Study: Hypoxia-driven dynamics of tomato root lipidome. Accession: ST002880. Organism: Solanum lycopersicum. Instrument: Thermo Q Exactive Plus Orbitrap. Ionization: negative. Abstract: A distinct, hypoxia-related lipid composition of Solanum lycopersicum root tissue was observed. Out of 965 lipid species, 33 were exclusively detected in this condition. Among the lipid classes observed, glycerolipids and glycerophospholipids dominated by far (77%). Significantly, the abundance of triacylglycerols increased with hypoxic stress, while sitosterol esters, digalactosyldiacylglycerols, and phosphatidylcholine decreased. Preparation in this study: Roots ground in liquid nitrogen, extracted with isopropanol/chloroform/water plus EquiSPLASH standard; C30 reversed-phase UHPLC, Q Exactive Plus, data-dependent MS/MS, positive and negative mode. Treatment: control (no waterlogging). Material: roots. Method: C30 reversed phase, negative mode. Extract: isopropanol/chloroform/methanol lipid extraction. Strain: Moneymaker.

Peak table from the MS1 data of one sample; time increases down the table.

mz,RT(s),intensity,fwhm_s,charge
144.9165,274,1.5e5,31,-
115.9152,274,1.3e5,6,-
115.8794,274,1.1e5,9,-
144.8656,274,1.1e5,3,-
285.2435,274,7.1e4,13,-
132.9146,274,7.0e4,83,-
135.8936,274,9.0e4,16,-
115.9602,276,9.3e4,6,-
134.8934,277,4.5e5,6,-
131.9143,277,4.2e5,6,-
115.9151,277,1.1e5,9,-
116.9237,278,7.0e4,24,-
100.9245,279,4.5e5,5,-
147.9200,279,1.8e5,231,-
118.9313,279,6.7e4,40,-
144.9173,280,1.0e5,4,-
780.4106,281,7.9e4,10,1
408.1610,281,6.3e4,21,1
112.9800,283,8.2e4,18,-
115.9152,283,1.0e5,6,-
131.9143,284,4.1e5,6,-
779.4071,284,1.7e5,11,-
134.8935,286,4.9e5,3,-
144.9165,286,1.2e5,14,-
115.9154,286,1.1e5,6,-
131.0337,286,9.6e4,16,-
148.9379,286,9.4e4,77,-
113.0235,288,9.3e4,2,-
117.9177,288,4.9e5,12,-
100.9245,288,4.6e5,6,-
131.9143,288,4.3e5,4,-
386.1402,288,1.4e5,10,1
101.9323,289,4.4e5,59,-
117.9237,289,1.5e5,167,-
119.9229,289,1.0e5,190,-
130.9277,289,2.9e5,15,-
134.9205,289,1.9e5,55,-
115.9151,289,1.2e5,12,-
115.9590,289,1.2e5,11,-
144.9779,289,1.1e5,12,-
112.9803,289,9.1e4,16,-
112.9446,290,8.4e4,7,-
115.8794,290,9.8e4,7,-
117.9177,291,4.6e5,5,-
113.9875,291,3.3e5,68,-
144.8665,291,8.7e4,8,-
121.0281,292,1.4e5,45,-
113.0228,293,1.2e5,3,-
115.9601,293,1.1e5,10,-
144.9789,293,9.3e4,6,-
112.9883,294,1.0e5,41,-
156.9799,294,5.6e5,21,-
160.9727,294,3.3e5,25,-
160.9782,294,1.3e5,15,-
113.0231,295,1.2e5,3,-
112.9804,295,1.0e5,13,-
380.1650,295,6.5e4,5,-
279.2329,296,8.2e4,9,-
117.9177,296,4.4e5,10,-
226.9780,296,3.9e5,23,-
144.9167,296,1.1e5,20,-
115.8797,296,1.0e5,8,-
538.1330,296,9.6e4,22,-
380.1605,296,6.2e4,12,-
131.9143,296,4.0e5,3,-
112.9458,296,9.8e4,8,-
144.8664,296,9.1e4,5,-
158.9101,296,6.2e4,5,-
379.1581,297,3.1e5,14,-
113.0238,297,8.3e4,3,-
115.9154,298,1.0e5,15,-
112.9804,298,9.7e4,11,-
115.8787,299,9.7e4,10,-
134.8936,301,4.7e5,4,-
131.9143,303,4.0e5,4,-
115.9587,303,8.7e4,8,-
128.9272,303,8.7e4,81,-
112.9461,305,6.5e4,7,-
134.8933,305,5.2e5,6,-
101.9227,306,1.6e5,209,-
144.9790,306,1.0e5,4,-
100.9245,306,4.5e5,7,-
289.8464,306,7.2e4,55,-
117.9177,307,4.4e5,3,-
144.9167,307,1.2e5,15,-
101.9400,307,2.8e5,69,-
115.8797,308,1.1e5,8,-
144.8668,308,1.0e5,7,-
193.9305,308,6.8e4,21,-
134.8934,309,5.5e5,4,-
144.9171,309,1.3e5,8,-
112.9801,309,7.4e4,9,-
194.0350,309,7.0e4,163,-
112.9808,309,6.8e4,4,-
100.9245,309,5.1e5,9,-
115.9151,309,1.1e5,11,-
131.9143,311,4.4e5,8,-
114.9327,311,4.3e5,134,-
115.9596,311,1.1e5,12,-
113.0230,311,1.1e5,16,-
116.9237,311,9.7e4,13,-
265.1442,311,8.4e4,6,-
117.9177,312,4.8e5,5,-
115.9153,312,1.1e5,19,-
115.8782,312,9.4e4,4,-
119.9306,312,6.6e4,54,-
144.9165,314,1.2e5,8,-
115.9604,314,8.4e4,6,-
118.9313,314,7.9e4,48,-
163.8963,314,6.4e4,53,-
117.9177,315,4.1e5,7,-
131.9144,315,4.0e5,7,-
179.8914,316,1.3e5,54,-
131.0338,317,1.1e5,68,-
117.0179,317,1.0e5,8,-
287.9035,318,6.6e4,57,-
228.8534,318,6.5e4,55,-
128.0339,318,6.3e4,104,-
100.9245,318,4.0e5,3,-
115.8785,322,9.1e4,10,-
144.8652,322,8.7e4,10,-
134.8934,322,4.6e5,8,-
130.9277,323,2.6e5,8,-
448.1558,323,8.8e4,18,1
665.3581,323,7.7e4,7,1
115.9606,324,7.1e4,6,-
144.9796,324,9.8e4,5,-
115.8799,324,6.6e4,3,-
100.9245,325,4.6e5,9,-
117.9177,325,4.4e5,9,-
144.9173,325,1.1e5,5,-
115.9152,325,9.5e4,8,-
113.0228,325,9.4e4,4,-
112.9804,325,6.3e4,5,-
244.8485,328,1.1e5,56,-
293.8697,328,1.0e5,61,-
113.0228,328,8.6e4,5,-
335.9122,329,7.9e4,55,-
112.9803,331,6.5e4,9,-
100.9245,332,4.1e5,4,-
130.9277,332,2.4e5,12,-
115.9151,332,1.0e5,11,-
113.0233,333,6.7e4,5,-
115.9602,335,9.1e4,13,-
144.9791,335,8.2e4,5,-
113.0231,335,7.8e4,3,-
100.9245,337,4.1e5,6,-
112.9802,337,7.1e4,9,-
117.9177,338,4.1e5,13,-
101.9323,338,3.7e5,25,-
144.8666,338,9.6e4,10,-
115.8795,338,9.6e4,11,-
112.9450,338,6.2e4,8,-
193.9308,338,6.2e4,27,-
131.9143,338,3.8e5,16,-
115.9153,338,1.1e5,14,-
112.9804,339,6.3e4,10,-
134.8933,339,4.9e5,5,-
144.9173,340,1.2e5,6,-
144.9163,340,1.1e5,18,-
144.8665,340,8.8e4,4,-
117.9351,341,5.5e5,3,-
118.9314,342,8.2e4,36,-
144.9173,345,9.2e4,4,-
100.9245,345,3.8e5,2,-
115.9594,345,9.5e4,6,-
115.9151,345,9.1e4,8,-
144.9784,345,9.1e4,14,-
113.0231,345,8.5e4,5,-
134.8934,346,5.1e5,8,-
257.9084,346,4.4e5,54,-
117.9178,346,4.3e5,5,-
130.9277,346,2.6e5,9,-
213.9180,346,1.4e5,53,-
144.9282,346,1.2e5,20,-
371.8857,348,1.0e5,16,-
116.9237,348,7.2e4,33,-
134.8934,349,4.6e5,6,-
144.8668,349,8.2e4,3,-
131.9143,350,3.9e5,6,-
115.9152,350,1.0e5,9,-
101.9400,351,2.2e5,38,-
112.9803,352,8.7e4,10,-
158.9671,353,6.9e4,6,-
112.9801,354,1.2e5,16,-
112.9874,354,6.9e4,8,-
100.9245,354,3.9e5,10,-
113.0229,354,1.4e5,7,-
112.9808,354,8.5e4,10,-
112.9449,354,7.3e4,9,-
468.1431,354,6.7e4,20,-
115.9597,355,9.4e4,9,1
159.0389,355,6.7e4,6,-
158.9814,355,6.7e4,8,-
112.9455,357,9.1e4,7,-
148.9379,357,7.2e4,62,-
115.9152,358,1.1e5,15,-
115.8791,358,9.0e4,7,-
131.9143,359,3.6e5,10,-
144.9170,359,1.2e5,13,-
116.9236,359,6.4e4,6,-
144.9165,360,1.2e5,11,-
115.9153,360,1.1e5,10,-
114.9327,361,4.0e5,51,-
115.9591,361,1.0e5,10,-
144.9778,361,8.6e4,6,-
113.0226,361,1.1e5,6,-
100.9245,362,3.8e5,14,-
134.8934,364,3.9e5,3,-
115.8786,364,9.2e4,3,-
144.8653,364,8.4e4,3,1
356.1653,366,9.4e4,15,1
114.9885,367,7.8e4,28,-
255.2329,368,6.9e4,8,-
384.1611,368,6.8e4,21,-
226.9780,368,4.8e5,23,1
514.1330,368,1.8e5,21,1
112.9883,368,1.4e5,35,-
112.9450,368,1.2e5,5,-
112.9806,368,1.1e5,7,-
115.8791,368,9.0e4,6,-
160.9727,369,4.1e5,23,-
248.9602,369,1.1e5,6,-
398.1613,369,7.6e4,10,-
160.9782,370,1.4e5,24,-
113.0235,370,1.1e5,4,-
146.9222,370,1.6e5,9,-
112.9802,370,1.2e5,5,-
356.1652,370,6.5e4,3,-
112.9808,374,1.0e5,8,-
115.9158,374,1.0e5,10,-
117.9177,375,4.1e5,16,-
100.9245,375,3.7e5,6,-
131.9143,375,3.6e5,12,-
115.9151,375,1.1e5,12,-
144.9164,375,1.1e5,35,-
115.8788,375,9.6e4,6,-
144.8657,375,8.9e4,16,-
116.9237,376,7.7e4,21,-
144.8670,380,7.6e4,5,-
100.9245,380,3.9e5,7,-
131.9143,381,3.5e5,8,-
427.1739,384,2.1e5,9,1
113.0233,384,1.2e5,3,-
115.9158,384,1.0e5,8,-
115.9591,384,8.9e4,11,-
112.9803,385,9.1e4,13,-
100.9245,385,3.8e5,5,-
381.1739,385,3.3e5,9,1
540.1486,385,1.3e5,12,-
115.9150,386,1.0e5,12,-
541.1505,386,7.5e4,9,-
113.0229,388,1.0e5,6,-
117.9177,388,4.5e5,5,-
115.9152,390,1.1e5,10,-
134.8933,390,5.0e5,13,-
131.9143,390,3.6e5,5,-
115.8790,390,1.0e5,17,-
101.9399,391,2.3e5,5,-
131.9143,392,3.6e5,2,-
257.9084,392,3.2e5,29,-
213.9180,392,1.0e5,16,-
371.8857,392,8.5e4,16,-
417.8757,393,3.6e5,47,-
144.9776,394,7.9e4,6,-
113.0228,394,7.6e4,5,-
101.9399,395,2.2e5,3,-
179.8914,396,9.1e4,30,-
116.9237,396,7.0e4,18,-
100.9245,397,3.8e5,5,-
418.8761,397,1.3e5,45,-
131.9144,399,3.5e5,9,-
508.3406,399,2.9e5,10,1
144.8657,399,9.7e4,22,-
144.9169,401,1.3e5,23,-
115.9152,401,1.3e5,12,-
118.9314,401,7.5e4,39,-
130.9277,402,2.8e5,64,-
117.9237,402,1.3e5,16,-
134.8934,403,5.6e5,14,-
117.9177,403,4.7e5,15,-
101.9323,403,4.1e5,55,-
115.9601,403,1.1e5,9,-
115.9150,405,1.1e5,9,-
144.9170,405,1.1e5,11,-
112.9803,405,9.7e4,12,-
144.8670,405,7.8e4,6,-
131.9143,405,3.5e5,5,-
134.8933,406,5.5e5,8,-
115.9593,406,1.1e5,5,-
144.9784,406,9.4e4,28,1
210.9158,407,1.1e5,125,-
112.9461,407,7.3e4,6,-
144.9165,407,1.2e5,13,-
112.9804,407,7.6e4,8,-
148.9379,409,7.1e4,50,-
131.9143,410,3.6e5,11,-
115.9149,412,1.2e5,6,-
112.9802,412,1.0e5,10,-
113.0229,415,1.2e5,21,-
309.2072,416,1.7e5,7,1
369.1738,416,9.0e4,10,-
414.1716,416,1.6e5,18,1
100.9245,418,4.0e5,10,-
117.9237,418,1.4e5,33,-
115.8784,418,1.0e5,4,-
112.9448,418,8.7e4,4,-
134.8934,419,5.3e5,9,-
117.9177,420,4.8e5,15,-
101.9323,420,4.5e5,33,-
136.8904,420,1.9e5,262,-
112.9802,420,9.6e4,12,-
115.9605,420,9.5e4,5,-
144.9796,420,8.4e4,6,-
118.9313,420,7.4e4,14,-
116.9237,420,6.4e4,4,-
112.9805,421,8.8e4,10,-
115.8797,422,9.4e4,6,-
144.8668,422,8.5e4,3,-
112.9460,422,8.2e4,5,-
163.9208,422,6.2e4,38,-
144.9166,423,1.1e5,18,-
115.9151,423,1.1e5,16,-
134.8934,424,5.3e5,7,-
112.9802,427,8.0e4,13,-
113.0229,428,9.6e4,4,-
117.9177,428,4.4e5,12,-
131.9143,428,3.7e5,16,-
100.9245,428,3.6e5,5,-
144.9165,428,1.1e5,10,-
134.8933,429,5.3e5,10,-
118.9313,429,7.1e4,18,-
115.8783,430,9.9e4,9,-
144.8650,430,9.8e4,9,1
112.9448,430,7.6e4,9,-
561.3794,430,1.5e5,7,1
115.9155,430,1.1e5,19,-
605.4059,431,1.7e5,7,1
371.8857,431,9.3e4,30,-
144.9166,432,1.2e5,13,-
115.8799,432,6.7e4,4,-
112.9802,434,8.0e4,12,-
115.8783,435,8.9e4,3,-
244.8485,436,1.0e5,71,-
115.9152,436,1.1e5,11,-
113.0228,438,9.5e4,5,-
134.8933,439,5.4e5,23,-
100.9245,439,3.7e5,11,-
115.8785,441,1.1e5,11,-
144.8651,441,1.0e5,11,-
606.4095,442,9.7e4,20,-
101.9323,442,4.6e5,6,-
100.9245,442,3.8e5,3,-
115.9606,442,8.5e4,7,-
116.9237,442,6.4e4,19,-
117.9177,445,5.1e5,13,-
101.9227,445,1.3e5,119,-
128.9272,445,1.1e5,44,-
146.9378,445,9.9e4,14,-
112.9803,445,7.8e4,15,-
112.9448,445,7.7e4,11,-
144.9786,447,1.0e5,2,-
610.4088,447,8.0e4,8,1
115.9592,448,1.1e5,10,-
113.0230,448,9.4e4,11,-
144.9794,449,9.9e4,4,-
112.9803,451,8.5e4,10,-
117.9177,452,5.6e5,12,-
101.9323,452,4.7e5,13,1
101.9400,452,2.3e5,71,-
144.9162,452,1.4e5,17,-
115.9149,452,1.3e5,8,-
144.9282,452,1.3e5,150,-
176.9123,452,9.6e4,4,-
144.9298,452,6.2e4,19,-
605.4060,453,2.4e5,21,-
134.9205,453,2.2e5,111,-
115.9227,453,1.2e5,24,-
114.9327,453,5.2e5,154,-
131.9143,453,3.9e5,25,-
130.9277,453,3.2e5,59,-
121.0281,453,1.5e5,190,-
115.8789,453,1.3e5,8,-
112.9453,453,8.5e4,14,-
144.8658,454,1.1e5,8,-
115.9405,454,7.0e4,25,-
102.9305,454,1.4e5,37,-
118.9314,454,9.2e4,20,-
144.9772,455,8.5e4,5,-
158.9674,455,6.7e4,18,-
115.9152,455,1.4e5,11,-
100.9245,457,4.2e5,7,-
144.9168,457,1.5e5,22,-
112.9800,457,9.5e4,5,-
115.9247,459,9.5e4,15,-
134.8934,459,5.2e5,9,-
112.9804,459,7.7e4,10,-
113.0238,459,6.3e4,5,-
117.9177,460,4.4e5,5,-
148.9379,460,6.3e4,28,-
